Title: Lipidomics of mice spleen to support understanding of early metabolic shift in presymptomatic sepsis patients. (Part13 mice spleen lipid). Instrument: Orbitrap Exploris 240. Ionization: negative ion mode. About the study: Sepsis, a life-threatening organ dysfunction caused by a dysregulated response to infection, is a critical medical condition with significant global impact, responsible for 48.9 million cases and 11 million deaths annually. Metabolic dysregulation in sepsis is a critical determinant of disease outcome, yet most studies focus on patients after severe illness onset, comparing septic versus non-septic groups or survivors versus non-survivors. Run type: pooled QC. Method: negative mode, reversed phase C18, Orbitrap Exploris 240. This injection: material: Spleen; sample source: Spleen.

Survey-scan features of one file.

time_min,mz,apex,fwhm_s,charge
2.92,227.495,3.5e5,6,-
2.92,716.156,3.1e5,8,-
2.93,635.151,2.1e6,5,1
2.93,433.103,1.8e6,5,1
2.93,680.158,1.5e6,5,-
2.93,359.084,1.4e6,5,-
2.93,315.057,8.9e5,5,-
2.93,201.071,7.3e5,6,-
2.93,285.065,6.9e5,5,-
2.93,634.153,6.2e5,6,-
2.93,731.067,6.1e5,3,-
2.93,699.124,6.0e5,9,-
2.93,776.105,5.1e5,9,-
2.93,690.138,4.1e5,7,-
2.93,357.085,4.0e5,6,-
2.93,672.149,4.0e5,9,-
2.93,434.871,3.4e5,8,-
2.95,225.025,2.6e6,5,-
2.95,729.119,1.7e6,10,1
2.95,521.083,8.5e5,10,-
2.95,755.041,7.8e5,7,1
2.95,753.043,7.2e5,6,-
2.95,689.138,5.7e5,5,-
2.95,710.078,5.4e5,5,-
2.95,691.135,4.6e5,6,-
2.96,1276.224,1.7e6,8,1
2.96,1313.199,1.1e6,8,1
2.96,709.078,6.5e5,6,-
2.96,804.058,4.5e5,8,-
2.96,733.065,4.0e5,3,-
2.97,772.993,5.3e5,8,-
2.97,740.080,3.8e5,7,-
2.98,737.016,2.6e6,10,1
2.98,1308.202,2.0e6,8,-
2.98,581.140,9.6e5,3,1
2.98,775.105,7.5e5,10,-
2.98,740.017,5.0e5,6,1
2.98,739.081,4.3e5,7,-
2.98,697.127,3.6e5,5,-
2.98,651.124,3.3e5,7,-
